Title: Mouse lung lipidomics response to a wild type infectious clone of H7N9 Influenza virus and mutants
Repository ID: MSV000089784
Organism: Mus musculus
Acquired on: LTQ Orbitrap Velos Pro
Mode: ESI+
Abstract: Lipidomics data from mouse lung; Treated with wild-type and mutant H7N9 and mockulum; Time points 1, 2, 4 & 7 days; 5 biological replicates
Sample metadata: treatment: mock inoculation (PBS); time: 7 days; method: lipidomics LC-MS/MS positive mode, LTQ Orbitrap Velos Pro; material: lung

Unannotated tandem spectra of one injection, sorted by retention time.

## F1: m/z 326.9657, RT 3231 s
175.1084,130; 197.0266,28; 197.8896,25; 250.9474,999; 253.2265,76; 264.1288,44; 268.1852,24; 269.2838,106; 281.2879,34; 284.2407,73; 285.2097,53; 291.1448,26; 309.3372,94; 311.1400,25

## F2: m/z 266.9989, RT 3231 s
109.1434,689; 112.8744,999; 143.8422,673; 144.1035,745; 201.0058,706; 205.0093,835; 234.2957,807; 248.9821,896; 249.9900,849

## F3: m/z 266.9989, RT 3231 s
123.0603,89; 153.1020,80; 165.1901,89; 169.1395,215; 185.1508,123; 193.0598,138; 211.1683,229; 221.2209,146; 225.2295,82; 231.2773,285; 239.1945,135; 240.9001,66; 249.2101,999; 252.2327,89

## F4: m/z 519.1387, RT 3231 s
147.0653,43; 149.0447,673; 167.0551,121; 221.0840,131; 223.0629,69; 225.0426,50; 239.0953,56; 281.0509,740; 299.0615,999; 326.9651,106; 341.0178,93; 344.9758,360; 359.0285,131; 415.0354,188

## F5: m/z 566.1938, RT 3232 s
177.0693,77; 252.1015,59; 298.2889,65; 311.0708,999; 368.2329,65; 385.1659,92; 459.2994,83; 475.8520,68; 503.4887,103; 507.3101,69; 521.4753,270; 547.4952,85; 548.3737,150; 549.1460,173

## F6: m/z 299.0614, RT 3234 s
90.9523,873; 100.0797,911; 132.9785,999; 256.1140,939

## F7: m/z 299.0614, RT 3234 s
155.0882,169; 196.9532,90; 199.1447,214; 221.2510,102; 239.2969,188; 241.2641,257; 243.1958,159; 253.2002,146; 254.1214,149; 257.3254,161; 263.0479,267; 267.3143,161; 281.2648,999; 283.0638,484

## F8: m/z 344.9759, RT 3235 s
121.1180,103; 203.1536,131; 205.1141,90; 233.1930,86; 241.2297,93; 282.2507,256; 287.1006,239; 299.0926,331; 300.2119,243; 303.0394,999; 326.4055,317; 327.3271,588; 328.3361,184; 329.0728,66

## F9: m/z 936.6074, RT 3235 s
281.0246,329; 450.3071,825; 468.2593,816; 593.5583,384; 628.8033,298; 631.4865,287; 680.4563,448; 682.4554,290; 718.4338,301; 795.8346,318; 873.8033,462; 876.4869,422; 877.6390,473; 918.8134,999

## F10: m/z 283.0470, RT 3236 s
161.0182,69; 165.0665,65; 191.0302,101; 209.1407,82; 211.1000,47; 219.1508,72; 223.1236,70; 227.1339,100; 235.1927,91; 241.2745,44; 248.1839,95; 265.1562,999; 266.0707,144; 266.9587,165

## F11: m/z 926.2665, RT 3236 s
356.0343,457; 429.1324,477; 431.1283,445; 445.2065,371; 446.9226,290; 538.3731,277; 586.1307,463; 669.3994,272; 780.7582,458; 866.6498,332; 870.0496,461; 881.5819,721; 891.2712,747; 908.6530,999

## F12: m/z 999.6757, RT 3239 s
468.2341,94; 686.4301,53; 718.5378,118; 899.8396,21; 904.4866,47; 935.3123,31; 936.6121,999; 937.3947,23; 967.7209,139; 981.9012,31

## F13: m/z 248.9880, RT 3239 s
100.9666,153; 107.0150,141; 150.9913,176; 167.0797,171; 179.0236,95; 189.2028,103; 191.1087,140; 191.9138,196; 203.0490,115; 205.1127,243; 207.0714,313; 213.2081,98; 231.1835,999; 239.0420,117

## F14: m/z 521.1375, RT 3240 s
264.3323,25; 281.0677,219; 282.0767,117; 283.0570,282; 299.0600,20; 417.0769,26; 475.3828,34; 476.4510,52; 502.5853,57; 503.4984,38; 505.1405,999

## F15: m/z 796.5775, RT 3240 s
184.0367,685; 412.2856,59; 487.2863,22; 505.2793,37; 655.5630,265; 673.5791,102; 737.5243,43; 753.5371,999; 754.5345,29; 778.6161,24

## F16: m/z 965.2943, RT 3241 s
621.7860,82; 695.0071,98; 705.7772,141; 715.0959,77; 735.6904,98; 779.7277,83; 807.6141,119; 824.8134,130; 879.7563,89; 884.1803,82; 905.7144,113; 929.6174,134; 947.5955,999; 948.2427,139

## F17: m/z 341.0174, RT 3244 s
111.1522,93; 209.0508,167; 253.1877,225; 265.2520,86; 267.2032,95; 281.2943,358; 285.2513,174; 295.1533,90; 296.1956,202; 297.1239,83; 299.1963,104; 323.2037,519; 324.8642,999; 325.9680,735

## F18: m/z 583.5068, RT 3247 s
187.1354,57; 201.0710,61; 203.1546,70; 267.2595,47; 269.2179,177; 271.2457,54; 279.2180,999; 285.1706,151; 425.4328,58; 481.5704,45; 491.5611,133; 509.5102,65; 547.5953,45; 565.5021,325

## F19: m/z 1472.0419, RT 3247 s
117.1222,60; 162.1075,60; 184.0732,999; 194.8664,65; 297.3656,59; 352.2828,62; 373.2114,65; 495.9722,66; 536.6528,58; 702.6087,79; 857.7576,57; 1235.8695,96; 1236.2684,168; 1298.4045,177

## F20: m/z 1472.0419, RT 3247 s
706.5680,978; 707.3530,53; 720.5837,84; 747.7232,35; 766.6978,999; 780.6491,110; 783.0988,45; 889.7235,84; 1188.4324,44; 1409.9611,36; 1411.0486,61; 1413.2164,39; 1421.4680,38; 1454.0544,42

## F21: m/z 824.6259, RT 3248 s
183.9863,559; 185.0669,73; 627.6035,80; 639.6751,140; 641.5907,52; 683.5963,149; 743.7074,42; 761.7606,73; 764.8458,130; 765.6353,252; 766.5989,999; 767.2386,87; 806.7349,295; 807.7405,66

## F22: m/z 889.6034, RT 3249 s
584.9899,142; 591.5749,268; 592.7032,143; 629.7323,241; 704.6617,531; 706.6287,195; 731.5377,152; 807.5883,699; 826.9236,132; 829.4994,253; 830.6903,284; 831.6321,241; 871.6215,999; 872.4330,119

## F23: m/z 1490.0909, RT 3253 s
706.6013,308; 720.6451,83; 731.7159,165; 732.6232,812; 746.0152,87; 746.8013,100; 756.6809,490; 758.0016,134; 758.6625,999; 759.6848,269; 772.7234,210; 784.7184,255; 941.6803,398; 942.7515,462

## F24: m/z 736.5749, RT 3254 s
124.9998,32; 184.0732,999; 185.0769,247; 186.0776,104

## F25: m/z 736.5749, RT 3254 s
183.9745,999; 184.9813,282; 185.9957,118

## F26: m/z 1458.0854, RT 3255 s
692.6489,999; 706.7255,37; 721.0090,73; 727.8292,96; 736.7595,166; 751.8589,157; 766.6411,780; 767.8311,62; 768.7722,128; 777.5764,22; 780.8149,110; 1097.7974,116; 1399.1749,116

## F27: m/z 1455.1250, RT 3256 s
718.5950,79; 719.6488,150; 720.6932,999; 721.6332,819; 734.6263,905; 735.6533,897; 736.6995,81; 737.6879,28; 748.5739,67; 749.7020,130; 750.7047,28; 918.6560,51; 1395.1132,35; 1396.2257,139

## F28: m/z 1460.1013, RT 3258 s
692.6425,999; 693.7014,456; 694.6202,408; 706.7001,240; 718.6407,591; 742.5146,578; 758.8698,159; 766.6382,348; 768.0229,186; 768.6889,609; 781.9026,213; 907.6509,147; 1401.2714,372; 1417.7195,193

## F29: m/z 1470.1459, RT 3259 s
734.7897,626; 735.6799,999; 736.5676,565; 737.5321,53; 748.6138,81; 749.6292,143; 750.6262,94; 917.6984,24; 918.6835,60; 919.6808,46; 1411.1405,58

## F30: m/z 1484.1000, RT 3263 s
718.6862,169; 732.6241,135; 734.5681,612; 735.6400,266; 736.5461,317; 737.6948,217; 748.5590,268; 749.5563,602; 750.6306,999; 763.7095,136; 764.5649,144; 766.7267,349; 768.6384,244; 917.6199,132

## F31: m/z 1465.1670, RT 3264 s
731.6519,564; 734.6378,752; 745.7750,31; 748.6368,96; 917.6758,999; 918.4829,30

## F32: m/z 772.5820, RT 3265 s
184.0092,999; 631.5387,62; 649.6455,34; 713.4961,398; 729.5303,313; 754.5089,23

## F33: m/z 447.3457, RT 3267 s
99.0910,163; 141.0848,694; 148.9536,56; 287.8721,24; 289.0931,999; 307.1612,305; 431.1471,45

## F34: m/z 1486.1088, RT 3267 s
718.7206,287; 720.7860,234; 732.7667,207; 734.4578,266; 748.7184,176; 750.6346,174; 751.6617,460; 752.6611,350; 768.1614,190; 768.7839,698; 794.6538,137; 1119.3910,999; 1120.9384,127; 1128.4167,140

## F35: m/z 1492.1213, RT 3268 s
574.5060,63; 697.5941,46; 698.5303,70; 699.5310,42; 734.5844,754; 748.5917,130; 749.5865,44; 756.6110,213; 757.5903,372; 758.6061,999; 772.5991,110; 917.6501,64; 941.6465,42; 1433.1222,44

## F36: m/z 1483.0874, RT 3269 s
734.6387,526; 735.6785,591; 736.6760,280; 737.7130,165; 746.7971,186; 747.7620,257; 748.6139,999; 749.6057,869; 750.7197,78; 761.6091,69; 762.7569,61; 763.6329,77; 766.7657,74; 1424.1315,151

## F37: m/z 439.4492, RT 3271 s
127.1468,98; 170.0293,77; 184.0524,164; 273.1826,78; 289.3090,93; 295.3051,106; 326.9212,95; 379.4352,127; 380.2780,103; 383.1823,118; 389.3233,146; 394.3156,119; 421.4330,999; 422.2329,170

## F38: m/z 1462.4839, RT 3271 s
693.7058,51; 695.7028,30; 697.7981,26; 704.7856,47; 718.6647,28; 727.7618,44; 728.6340,208; 731.5905,999; 748.5940,23; 756.5929,74; 870.6868,49; 914.7263,495; 926.0179,33; 1179.0688,30

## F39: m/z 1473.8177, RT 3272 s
734.5663,126; 735.5874,542; 736.6370,862; 737.5917,999; 738.6259,656; 739.6268,156; 749.6672,133; 750.7091,152; 751.6521,246; 752.6769,93; 753.6512,84; 920.7821,86; 921.7524,71; 1413.5573,77

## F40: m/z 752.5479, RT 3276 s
361.2937,163; 362.2947,264; 363.2773,193; 364.2664,496; 365.2591,642; 366.2448,343; 387.2830,176; 388.2972,317; 389.3274,241; 390.3105,631; 391.2925,999; 392.2773,554; 611.6292,191; 734.5931,647

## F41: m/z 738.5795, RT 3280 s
124.9999,78; 127.0042,34; 184.0733,999; 185.0771,433; 186.0777,482; 187.0811,121; 188.0820,21

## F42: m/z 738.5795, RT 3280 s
184.0482,999; 185.0561,566; 186.0628,583; 187.0878,157; 188.1190,35; 679.6163,93

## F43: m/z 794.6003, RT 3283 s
184.0152,999; 185.0444,22; 653.5810,153; 735.5355,42; 736.5923,117

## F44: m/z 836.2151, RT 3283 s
183.9914,477; 355.0026,234; 356.0779,112; 357.0399,178; 371.0585,289; 372.0675,148; 373.0649,210; 429.0592,172; 431.0761,197; 445.1293,215; 446.1076,121; 447.0966,243; 651.5688,999; 734.6758,113

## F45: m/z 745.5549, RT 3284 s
184.0125,912; 184.9924,136; 186.0378,25; 478.4415,102; 562.6018,245; 576.5551,36; 577.6078,27; 602.5547,26; 603.7383,46; 604.5490,155; 686.4680,999; 727.6588,108; 728.6329,21

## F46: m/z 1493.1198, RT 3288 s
734.6185,922; 735.6147,142; 736.5846,70; 748.6467,140; 757.6737,27; 758.6443,114; 759.6523,170; 760.6497,999; 774.6766,166; 917.8151,52; 943.7416,57; 1435.2054,69

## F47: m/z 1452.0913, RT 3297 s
716.7036,32; 717.6099,60; 718.5591,999; 719.6727,29; 732.7012,82; 734.5681,584; 735.5253,97; 736.6837,38; 748.6783,114; 901.6395,30; 917.7847,74; 1393.1818,54

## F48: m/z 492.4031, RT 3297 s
124.8805,64; 125.0418,58; 149.0229,445; 180.1074,67; 184.0730,999; 199.2446,61; 231.9112,59; 254.8000,55; 260.8162,57; 289.1709,58; 390.1477,55

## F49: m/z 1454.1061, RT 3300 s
718.6016,148; 719.6713,292; 720.6892,990; 721.7229,23; 733.8430,79; 734.6422,999; 735.6482,163; 736.6332,157; 748.6328,143; 750.4647,30; 903.7306,39; 917.7529,57; 919.7618,20; 1395.2020,117

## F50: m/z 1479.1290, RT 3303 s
718.7185,103; 734.6075,665; 735.6243,586; 744.6609,999; 745.6339,996; 748.7221,145; 749.7311,176; 758.7622,152; 759.6477,147; 760.6698,102; 761.6978,118; 918.7690,119; 1112.6191,144; 1420.2535,124

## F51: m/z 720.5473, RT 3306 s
183.9943,557; 184.8760,38; 551.5397,507; 577.5947,92; 578.6500,158; 579.5472,999; 580.5352,27; 596.6289,33

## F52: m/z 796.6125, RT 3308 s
184.0137,999; 185.0119,214; 186.0268,54; 653.6168,55; 654.6535,57; 655.6161,354; 737.6279,56; 753.6000,68

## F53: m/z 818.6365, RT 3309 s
184.0134,151; 633.6696,121; 677.5798,753; 758.6782,43; 759.6534,81; 760.6605,999; 775.5865,24; 800.5553,36

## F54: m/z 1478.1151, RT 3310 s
718.6268,177; 732.6835,28; 734.6550,647; 735.6472,82; 743.7855,69; 744.6880,999; 745.3268,38; 748.7837,130; 758.7144,111; 760.7305,121; 917.7428,60; 927.7479,38; 943.8507,25; 1419.2023,49

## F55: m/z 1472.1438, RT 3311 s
98.9842,34; 124.9998,95; 184.0732,999; 185.0768,218; 186.0776,118

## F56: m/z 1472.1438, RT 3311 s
734.6559,206; 735.6395,677; 736.6304,999; 737.6396,710; 738.6178,244; 748.6343,36; 749.6907,82; 750.6351,142; 751.6823,109; 752.7097,49; 918.8770,30; 919.7377,55; 920.7611,48; 1413.1837,68

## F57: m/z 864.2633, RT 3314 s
266.9803,56; 281.0314,132; 341.0537,94; 355.0805,890; 371.1546,181; 429.0995,208; 445.1201,233; 503.1273,272; 519.1543,91; 577.0249,153; 593.2592,49; 782.7218,57; 815.1636,999; 829.2975,250

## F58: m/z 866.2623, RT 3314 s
280.9811,101; 355.0331,460; 356.0611,264; 357.0518,350; 430.0437,92; 431.0880,116; 445.0956,96; 447.1351,129; 503.0988,118; 505.0940,156; 579.1649,108; 816.3776,198; 817.1967,999; 831.2565,323

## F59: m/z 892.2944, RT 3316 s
266.9907,97; 280.9644,166; 340.9892,96; 355.0411,999; 371.0686,189; 429.1047,290; 445.0807,243; 503.1741,282; 519.1526,104; 577.2009,133; 593.1716,45; 799.0603,22; 815.0878,530; 829.2341,157

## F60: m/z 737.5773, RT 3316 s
124.9999,34; 184.0732,999; 185.0769,347; 186.0776,287; 187.0810,35

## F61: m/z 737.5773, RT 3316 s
184.0173,999; 185.0086,417; 186.0284,328; 187.1271,57

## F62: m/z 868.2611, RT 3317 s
283.0944,92; 355.0864,235; 356.0748,223; 357.0531,447; 358.1278,224; 359.0542,151; 431.1156,132; 447.1114,144; 505.1282,166; 507.1341,98; 581.2607,94; 818.4966,228; 819.3329,999; 833.2312,432

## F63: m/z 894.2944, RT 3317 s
267.0172,160; 281.1081,219; 355.1013,999; 356.1010,449; 357.0852,670; 371.1719,188; 431.1143,272; 447.1193,281; 503.2265,211; 505.1626,290; 579.2735,168; 816.3124,240; 817.2655,960; 831.3114,400

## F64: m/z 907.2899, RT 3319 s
221.1603,219; 341.1722,339; 355.1472,457; 356.2957,234; 429.2497,999; 560.4455,272; 580.1738,194; 589.5251,176; 655.4974,214; 801.2781,419; 862.5916,372; 872.5133,477; 873.8694,187; 889.9021,284

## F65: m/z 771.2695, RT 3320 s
184.0416,999; 184.9893,181; 186.0368,70; 588.7444,34; 627.6272,35; 628.6309,113; 629.6378,353; 630.6309,331; 673.6223,285; 711.6238,187; 712.5745,154; 727.5737,221; 728.5752,135; 753.9365,33

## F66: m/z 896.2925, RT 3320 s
283.0184,184; 355.1265,424; 356.0151,315; 357.0365,999; 358.0185,309; 359.1339,140; 373.1371,129; 374.1266,130; 431.1592,214; 432.9931,140; 505.1163,139; 579.1352,135; 819.1613,643; 833.2068,405

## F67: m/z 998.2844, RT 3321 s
267.0486,49; 281.0770,241; 341.0762,45; 355.1074,212; 371.2450,115; 414.9521,25; 429.0936,496; 445.1889,133; 502.5493,36; 503.2197,372; 519.1414,22; 593.2264,36; 961.9540,106; 963.2327,999

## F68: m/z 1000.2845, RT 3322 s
281.1322,153; 341.0613,113; 355.1074,237; 356.1017,120; 357.0854,158; 429.1924,373; 430.2129,215; 431.2281,291; 446.2151,132; 503.2061,181; 504.2216,162; 505.2361,133; 964.6869,425; 965.4301,999

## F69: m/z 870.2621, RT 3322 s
355.1362,107; 356.0725,200; 357.0481,362; 358.0312,256; 359.0548,341; 360.1170,91; 433.1119,101; 449.1460,92; 506.1132,91; 507.1091,145; 581.2243,107; 820.6533,371; 821.2665,999; 835.2826,333

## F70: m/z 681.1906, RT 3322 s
162.9748,113; 206.9750,89; 237.0068,999; 280.9843,23; 311.0331,123; 355.0186,23; 385.0600,122; 429.0178,30; 459.0949,117

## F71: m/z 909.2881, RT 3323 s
238.1101,631; 283.1334,525; 355.2034,534; 356.1372,782; 358.3225,455; 429.1930,523; 431.1723,653; 652.3859,333; 687.3043,336; 725.4882,448; 839.6537,355; 849.0334,800; 890.7504,579; 891.8876,999

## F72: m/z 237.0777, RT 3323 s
116.9681,160; 134.9787,14; 195.0360,101; 207.0320,9; 207.0687,26; 223.0636,117; 237.0793,999

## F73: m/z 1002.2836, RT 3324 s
281.0455,86; 283.1122,68; 343.0176,98; 355.1719,111; 357.1942,64; 429.1390,66; 430.1295,77; 431.2662,95; 432.1454,79; 447.1164,91; 505.3278,114; 506.2096,102; 951.3043,202; 967.1991,999

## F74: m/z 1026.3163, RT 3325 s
250.9646,78; 267.0043,137; 281.0730,413; 281.9066,47; 341.0206,273; 355.0178,802; 369.1108,34; 371.0029,396; 429.0669,999; 429.9579,34; 445.1396,215; 503.0439,915; 519.1646,190; 963.3201,476

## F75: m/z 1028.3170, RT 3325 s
281.1899,299; 341.1182,229; 355.1413,694; 356.1278,247; 357.1384,303; 371.1731,379; 372.1378,234; 373.1421,283; 429.1578,612; 430.2074,371; 431.1444,999; 504.1721,446; 505.1844,519; 965.3406,858

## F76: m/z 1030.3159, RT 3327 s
281.0530,422; 283.0829,336; 355.0651,753; 356.0979,364; 357.1284,502; 430.0789,374; 431.0729,999; 446.1905,375; 503.1661,476; 505.1009,834; 507.1753,512; 728.7695,309; 966.6050,410; 967.3030,697

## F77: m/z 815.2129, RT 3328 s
120.9660,156; 125.0000,57; 164.0079,113; 184.0730,999; 185.0768,77; 186.0779,21; 651.5283,24; 652.5361,23; 673.5145,98; 674.5208,51

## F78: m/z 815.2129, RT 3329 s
184.0219,345; 185.0969,33; 629.5927,211; 630.6196,330; 673.5704,714; 674.5509,372; 691.6718,54; 692.5737,39; 755.5703,114; 756.6471,90; 771.5503,999; 772.5421,538; 796.7312,60; 797.8401,92

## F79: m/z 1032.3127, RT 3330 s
281.1946,195; 327.1414,196; 343.1634,170; 355.1910,182; 357.1083,304; 358.2715,277; 430.1519,169; 431.1707,159; 432.1559,891; 448.2066,290; 505.3308,406; 506.2306,178; 507.1403,805; 969.4427,999

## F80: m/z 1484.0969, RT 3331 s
720.7871,119; 724.6261,134; 734.7021,647; 735.7856,135; 736.6404,253; 748.7238,83; 749.7969,527; 750.5996,999; 751.2743,138; 764.8833,152; 834.4523,102; 1103.9606,134; 1343.3344,214; 1425.2032,184

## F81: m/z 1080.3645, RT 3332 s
240.1428,184; 312.2482,178; 469.3899,291; 497.1888,175; 504.4275,328; 798.5039,223; 803.3555,195; 824.5239,248; 894.7878,192; 986.1211,178; 989.7263,218; 1022.0919,382; 1062.7517,999; 1063.5947,359

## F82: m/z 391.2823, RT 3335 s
113.0866,344; 148.9648,943; 166.9689,218; 233.1916,24; 261.0860,210; 279.1150,999; 292.3044,30; 293.2301,70; 373.2762,59; 374.3974,21

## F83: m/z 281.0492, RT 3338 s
251.0030,5; 265.0200,99; 266.9991,17; 281.0514,999

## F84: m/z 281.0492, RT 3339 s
181.1156,63; 183.1876,38; 197.1605,43; 207.1422,89; 221.2334,92; 223.1654,35; 225.2367,64; 235.2396,85; 239.1191,103; 245.1931,255; 253.1996,77; 263.2009,999; 264.2618,64; 265.1377,98

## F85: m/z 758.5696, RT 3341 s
184.0251,999; 185.0014,44; 574.5323,29; 575.5276,45; 577.6530,40; 698.6249,235; 699.5385,483; 740.6627,51

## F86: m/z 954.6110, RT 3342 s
370.2573,162; 591.1646,159; 672.1573,265; 709.6572,357; 710.5892,188; 760.6462,601; 767.7911,243; 786.8210,166; 894.7709,297; 895.8301,254; 922.6339,215; 923.4353,228; 936.7347,999; 937.7061,199

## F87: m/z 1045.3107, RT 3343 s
416.0627,370; 657.5200,370; 684.3457,828; 696.7773,344; 709.6819,326; 740.4600,640; 760.7351,671; 766.6860,326; 774.7283,641; 823.3529,317; 861.8917,422; 986.7255,842; 1027.0072,791; 1027.6318,999

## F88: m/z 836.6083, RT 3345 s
183.9898,999; 184.9429,122; 355.0676,21; 371.0735,32; 447.1628,27; 651.5165,275; 776.6212,25

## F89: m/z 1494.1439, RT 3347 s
734.6292,905; 735.3751,29; 748.6422,139; 760.6536,999; 761.6863,33; 774.6547,166; 917.7018,49; 943.7692,76; 1435.2059,66

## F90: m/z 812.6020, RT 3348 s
184.0117,999; 184.9733,205; 185.9843,42; 627.5300,34; 812.5956,169

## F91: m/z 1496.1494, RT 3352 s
734.6085,593; 735.6110,870; 736.6118,477; 748.5964,89; 749.6461,129; 750.6400,81; 760.6382,555; 761.6176,999; 762.6204,581; 774.6932,77; 775.6680,148; 776.7376,87; 944.5856,76; 1437.2393,97
